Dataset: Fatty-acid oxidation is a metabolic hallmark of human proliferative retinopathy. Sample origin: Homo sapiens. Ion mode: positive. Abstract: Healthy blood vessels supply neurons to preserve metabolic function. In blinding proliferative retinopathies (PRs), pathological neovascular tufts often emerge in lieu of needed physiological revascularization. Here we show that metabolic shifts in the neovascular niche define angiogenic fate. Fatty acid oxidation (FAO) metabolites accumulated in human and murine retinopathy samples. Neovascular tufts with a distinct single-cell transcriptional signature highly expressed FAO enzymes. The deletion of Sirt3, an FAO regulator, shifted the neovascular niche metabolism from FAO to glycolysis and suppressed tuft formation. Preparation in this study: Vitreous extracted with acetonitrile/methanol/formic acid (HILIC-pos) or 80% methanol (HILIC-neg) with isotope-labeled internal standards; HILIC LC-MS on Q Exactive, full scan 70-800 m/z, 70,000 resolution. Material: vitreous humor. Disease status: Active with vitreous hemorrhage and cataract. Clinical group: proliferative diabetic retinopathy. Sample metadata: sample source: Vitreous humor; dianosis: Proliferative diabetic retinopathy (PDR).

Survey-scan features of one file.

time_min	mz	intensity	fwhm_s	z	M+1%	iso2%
2.81	159.030	1.7e5	14	-	-	-
2.81	174.112	1.2e5	14	-	-	-
2.81	245.128	1.2e5	9	-	-	-
2.81	265.055	6.7e5	6	1	10	-
2.81	342.049	1.2e5	12	-	-	-
2.81	179.128	1.2e5	14	-	-	-
2.82	156.102	3.8e5	13	-	-	-
2.82	198.076	1.7e5	24	-	-	-
2.83	496.421	2.1e5	15	1	32	-
2.84	117.091	2.5e5	16	-	-	-
2.84	214.084	1.2e5	10	-	-	-
2.85	398.093	1.7e5	4	-	-	-
2.86	186.112	1.6e5	21	-	-	-
2.87	234.097	2.8e5	15	-	-	-
2.88	366.067	1.8e6	2	1	11	-
2.88	542.099	5.0e5	4	-	-	-
2.88	193.144	4.2e5	15	-	-	-
2.89	127.039	9.0e5	13	-	-	-
2.90	170.045	2.4e5	10	-	-	-
2.90	245.095	1.6e5	14	-	-	-
2.91	177.055	2.6e5	18	-	-	-
2.93	301.004	2.9e5	34	-	-	-
2.94	259.093	3.9e5	19	-	-	-
2.94	234.134	1.4e5	19	-	-	-
2.94	206.102	1.4e5	19	-	-	-
2.94	468.390	1.3e5	17	-	-	-
2.94	189.039	1.3e5	13	-	-	-
2.95	415.317	2.2e5	12	1	26	-
2.95	195.093	3.3e5	3	-	-	-
2.95	199.063	3.0e5	16	-	-	-
2.95	197.094	1.5e5	12	-	-	-
2.95	181.097	1.5e5	17	-	-	-
2.95	224.030	1.3e5	23	-	-	-
2.95	211.082	1.2e5	14	-	-	-
2.96	142.025	2.3e5	65	-	-	-
2.97	228.983	1.2e5	24	-	-	-
2.98	196.085	7.7e5	12	1	10	-
2.98	152.009	1.5e5	25	-	-	-
3.00	181.053	6.7e5	16	1	7	-
3.01	366.067	4.0e5	3	-	-	-
3.01	123.080	1.8e5	8	-	-	-
3.01	218.102	1.5e5	20	-	-	-
3.02	195.083	4.0e5	10	-	-	-
3.03	372.129	1.1e6	21	1	17	-
3.04	295.048	4.5e5	32	-	-	-
3.04	366.067	4.4e5	4	-	-	-
3.04	192.032	4.1e5	31	-	-	-
3.04	200.037	4.0e5	12	-	-	-
3.04	195.091	3.2e5	8	-	-	-
3.04	346.150	1.7e5	19	-	-	-
3.05	173.044	5.0e5	15	-	-	-
3.05	143.034	4.1e5	16	-	-	-
3.05	124.043	3.0e5	15	-	-	-
3.05	200.988	2.9e5	34	-	-	-
3.06	197.128	2.9e5	14	-	-	-
3.06	152.005	2.4e5	29	-	-	-
3.06	340.106	1.2e5	23	-	-	-
3.06	214.084	1.1e5	12	-	-	-
3.06	158.081	1.1e5	17	-	-	-
3.07	191.055	5.4e5	15	1	7	-
3.08	333.137	1.2e5	21	-	-	-
3.08	200.092	6.0e5	21	-	-	-
3.08	153.003	1.4e5	23	-	-	-
3.08	220.112	1.3e5	6	-	-	-
3.09	120.011	4.8e5	34	-	-	-
3.10	344.134	5.6e5	20	-	-	-
3.11	85.076	3.5e5	4	-	-	-
3.13	202.107	8.8e5	13	1	8	-
3.13	212.147	1.8e5	17	-	-	-
3.13	165.112	1.5e5	16	-	-	-
3.14	277.118	2.8e5	17	-	-	-
3.14	172.097	2.5e5	26	-	-	-
3.15	90.055	2.2e5	13	-	-	-
3.15	222.122	1.9e5	15	-	-	-
3.16	211.144	1.5e6	16	-	-	-
3.16	366.067	6.9e5	2	-	-	-
3.16	184.097	2.8e5	16	-	-	-
3.16	166.053	1.8e5	22	-	-	-
3.19	259.189	7.2e5	12	-	-	-
3.19	81.045	1.6e5	2	-	-	-
3.21	332.134	7.1e5	21	-	-	-
3.21	366.067	3.0e5	2	-	-	-
3.21	154.050	2.1e5	13	-	-	-
3.22	124.087	1.8e6	53	-	-	-
3.22	245.077	8.1e5	19	1	10	-
3.22	123.080	3.7e5	3	-	-	-
3.22	88.039	1.3e5	18	-	-	-
3.23	216.147	1.5e5	14	-	-	-
3.24	156.065	2.5e5	18	-	-	-
3.24	133.049	2.2e5	20	-	-	-
3.24	152.065	2.0e5	119	-	-	-
3.24	114.055	1.8e5	18	-	-	-
3.24	536.165	1.5e5	141	-	-	-
3.24	246.097	1.2e5	19	-	-	-
3.24	141.055	1.2e5	23	-	-	-
3.25	245.128	1.7e5	16	-	-	-
3.26	194.048	4.9e5	16	-	-	-
3.26	130.050	3.8e5	17	-	-	-
3.28	132.102	1.3e5	27	-	-	-
3.29	318.136	2.3e5	11	-	-	-
3.29	194.102	1.3e5	18	-	-	-
3.29	224.092	1.3e5	16	-	-	-
3.30	130.086	4.3e5	16	-	-	-
3.31	366.067	1.1e6	2	-	-	-
3.31	368.082	6.3e5	2	-	-	-
3.31	299.269	2.6e5	19	1	20	-
3.31	174.136	2.0e5	17	-	-	-
3.31	140.996	1.4e5	44	-	-	-
3.31	181.068	1.3e5	5	-	-	-
3.32	123.080	1.9e5	9	-	-	-
3.36	540.447	1.7e5	20	1	37	-
3.37	275.057	5.7e5	19	-	-	-
3.37	168.060	2.2e5	16	-	-	-
3.37	399.022	1.4e5	20	-	-	-
3.37	181.068	1.3e5	9	-	-	-
3.38	182.069	2.6e5	13	-	-	-
3.38	203.036	1.7e5	18	-	-	-
3.41	112.018	1.9e5	42	-	-	-
3.41	182.081	1.6e5	25	-	-	-
3.41	274.061	1.4e5	19	-	-	-
3.42	150.068	6.1e5	119	1	7	-
3.42	111.020	4.6e5	46	-	-	-
3.42	292.083	1.5e5	21	-	-	-
3.42	99.512	1.2e5	25	-	-	-
3.43	139.988	2.6e5	46	-	-	-
3.43	313.114	1.5e5	18	-	-	-
3.43	166.086	1.4e5	17	-	-	-
3.43	308.078	1.3e5	18	-	-	-
3.44	212.165	3.2e5	19	1	16	-
3.45	142.086	2.8e5	10	-	-	-
3.45	143.959	1.2e5	49	-	-	-
3.46	158.050	1.2e5	15	-	-	-
3.47	370.078	4.1e5	15	-	-	-
3.47	160.097	2.3e5	18	-	-	-
3.47	294.135	1.3e5	14	-	-	-
3.47	364.122	1.2e5	12	-	-	-
3.48	249.078	6.2e5	14	-	-	-
3.48	368.088	2.3e5	8	1	18	-
3.48	369.081	2.0e5	15	-	-	-
3.48	192.069	1.1e5	13	-	-	-
3.49	366.067	7.2e5	3	-	-	-
3.49	368.082	3.0e5	3	-	-	-
3.50	238.107	3.8e5	15	1	15	-
3.50	248.081	1.4e5	14	-	-	-
3.51	184.986	5.0e5	52	-	-	-
3.51	144.065	4.3e5	14	-	-	-
3.51	273.078	1.2e5	14	-	-	-
3.52	118.086	3.6e5	18	-	-	-
3.52	186.981	1.9e5	47	-	-	-
3.53	208.064	4.1e5	13	-	-	-
3.53	203.072	2.0e5	15	-	-	-
3.53	87.063	1.5e5	15	-	-	-
3.53	192.102	1.5e5	16	-	-	-
3.54	231.067	7.1e5	15	-	-	-
3.54	230.102	1.4e5	23	-	-	-
3.55	237.023	3.3e5	17	-	-	-
3.55	338.162	1.6e5	17	-	-	-
3.55	430.099	1.4e5	13	-	-	-
3.55	208.097	1.3e5	13	-	-	-
3.55	123.080	1.3e5	4	-	-	-
3.55	193.071	1.2e5	13	-	-	-
3.56	146.081	1.7e6	15	-	-	-
3.56	265.108	1.4e6	15	-	-	-
3.56	159.046	5.0e5	15	-	-	-
3.56	326.125	3.6e5	10	1	12	-
3.56	280.120	1.9e5	20	-	-	-
3.57	272.060	7.4e5	17	1	6	-
3.57	230.071	1.7e5	15	-	-	-
3.57	271.064	1.7e5	17	-	-	-
3.58	133.049	1.1e6	18	-	-	-
3.58	116.045	4.6e5	18	-	-	-
3.58	254.102	3.2e5	15	1	15	-
3.60	345.110	9.4e5	15	1	21	-
3.60	128.071	2.8e5	39	-	-	-
3.61	159.051	7.2e5	17	-	-	-
3.61	344.114	2.4e5	15	-	-	-
3.61	227.139	1.2e5	19	-	-	-
3.62	74.060	9.6e5	13	-	-	-
3.62	114.055	4.5e5	13	-	-	-
3.62	159.065	1.2e5	13	-	-	-
3.65	156.077	3.1e5	18	-	-	-
3.66	123.080	1.3e5	7	-	-	-
3.67	352.177	2.4e5	15	-	-	-
3.67	324.152	1.3e5	10	-	-	-
3.68	482.405	1.5e5	42	-	-	-
3.69	616.177	8.7e5	5	1	31	8
3.69	211.071	6.1e5	17	-	-	-
3.69	197.067	5.8e5	20	1	9	-
3.69	651.146	2.1e5	5	1	43	-
3.69	230.085	1.2e5	19	-	-	-
3.69	669.180	1.2e5	5	1	37	-
3.70	323.150	1.6e6	12	1	6	43
3.70	197.128	8.5e5	12	1	10	-
3.70	329.106	2.7e5	16	-	-	-
3.70	351.066	2.1e5	17	-	-	-
3.70	428.120	1.4e5	12	-	-	-
3.72	229.082	1.2e6	17	-	-	-
3.72	181.061	2.0e5	17	-	-	-
3.72	269.074	1.8e5	17	-	-	-
3.72	208.099	1.5e5	9	-	-	-
